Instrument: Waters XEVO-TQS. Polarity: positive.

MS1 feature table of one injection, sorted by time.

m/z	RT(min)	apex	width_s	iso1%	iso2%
152.985	3.03	1.2e7	40	-	-
152.859	3.03	1.1e7	32	-	-
152.607	3.03	9.6e6	28	-	-
169.942	3.03	6.0e6	38	-	-
153.237	3.06	1.1e7	32	-	-
210.220	3.06	8.9e6	16	-	-
210.157	3.06	8.2e6	50	-	-
152.544	3.06	7.6e6	24	-	-
209.905	3.06	7.0e6	18	-	-
308.168	3.06	6.0e6	18	-	-
209.716	3.06	6.0e6	12	-	-
166.097	3.09	1.5e7	18	-	-
165.844	3.09	1.5e7	18	-	-
153.300	3.09	1.0e7	32	-	-
153.364	3.09	9.1e6	24	-	-
209.842	3.09	8.0e6	14	-	-
210.094	3.09	8.0e6	16	-	-
209.779	3.09	7.6e6	12	-	-
210.031	3.09	7.5e6	14	-	-
209.968	3.09	7.4e6	18	-	-
210.283	3.09	6.6e6	20	-	-
187.150	3.13	2.4e7	16	-	-
186.898	3.13	2.2e7	18	-	-
187.024	3.13	2.1e7	16	-	-
187.087	3.13	2.1e7	18	-	-
187.213	3.13	2.1e7	12	-	-
186.961	3.13	2.1e7	18	-	-
186.835	3.13	2.1e7	16	-	-
187.276	3.13	2.0e7	14	-	-
187.339	3.13	1.9e7	18	-	-
186.646	3.13	1.8e7	16	-	-
186.772	3.13	1.7e7	18	-	-
186.709	3.13	1.6e7	18	-	-
165.970	3.13	1.6e7	20	-	-
165.781	3.13	1.6e7	22	-	-
187.402	3.13	1.6e7	16	-	-
165.907	3.13	1.5e7	16	-	-
186.583	3.13	1.4e7	18	-	-
166.160	3.13	1.4e7	20	-	-
166.286	3.13	1.4e7	18	-	-
153.111	3.13	1.3e7	34	-	-
166.349	3.13	1.3e7	18	-	-
165.592	3.13	1.2e7	16	-	-
152.670	3.13	1.1e7	32	-	-
227.365	3.13	1.0e7	24	-	-
226.797	3.13	1.0e7	24	-	-
166.412	3.13	9.6e6	12	-	-
226.671	3.13	9.1e6	18	-	-
246.589	3.13	8.6e6	12	-	-
186.520	3.13	8.2e6	14	-	-
215.136	3.16	4.0e7	14	-	-
215.073	3.16	4.0e7	14	-	-
215.199	3.16	3.8e7	16	-	-
214.947	3.16	3.7e7	16	-	-
215.262	3.16	3.7e7	16	-	-
214.821	3.16	3.6e7	16	-	-
166.034	3.16	1.7e7	18	-	-
214.569	3.16	1.7e7	16	-	-
166.223	3.16	1.6e7	18	-	-
165.718	3.16	1.3e7	22	-	-
152.796	3.16	1.3e7	32	-	-
165.655	3.16	1.3e7	14	-	-
153.174	3.16	1.2e7	32	-	-
152.733	3.16	1.2e7	34	-	-
215.325	3.19	3.7e7	18	-	-
215.010	3.19	3.6e7	14	34	-
214.884	3.19	3.4e7	16	-	-
214.758	3.19	3.2e7	16	-	-
215.389	3.19	3.1e7	18	-	-
214.695	3.19	2.7e7	16	-	-
214.632	3.19	2.4e7	16	-	-
215.452	3.19	2.2e7	14	-	-
300.479	3.23	1.0e7	46	-	-
165.529	3.23	7.8e6	14	-	-
300.290	3.26	1.5e7	48	-	-
299.912	3.26	1.4e7	50	-	-
299.723	3.26	1.3e7	48	-	-
300.353	3.29	1.5e7	48	-	-
264.679	3.29	1.1e7	52	-	-
265.309	3.29	1.1e7	52	-	-
302.622	3.29	8.5e6	12	-	-
300.227	3.33	1.6e7	48	-	-
299.849	3.33	1.4e7	48	-	-
302.937	3.33	1.2e7	16	-	-
303.189	3.33	1.2e7	20	-	-
303.126	3.33	1.2e7	20	-	-
303.063	3.33	1.2e7	20	-	-
303.252	3.33	1.2e7	20	-	-
300.416	3.33	1.2e7	46	-	-
303.000	3.33	1.2e7	18	-	-
303.378	3.33	1.1e7	16	-	-
302.811	3.33	1.1e7	16	-	-
302.874	3.33	1.0e7	12	-	-
264.742	3.33	1.0e7	54	-	-
302.748	3.33	1.0e7	14	-	-
302.685	3.33	8.9e6	10	-	-
230.831	3.36	1.8e7	24	-	-
303.315	3.36	1.2e7	14	-	-
230.957	3.43	1.9e7	24	-	-
231.462	3.43	1.1e7	16	-	-
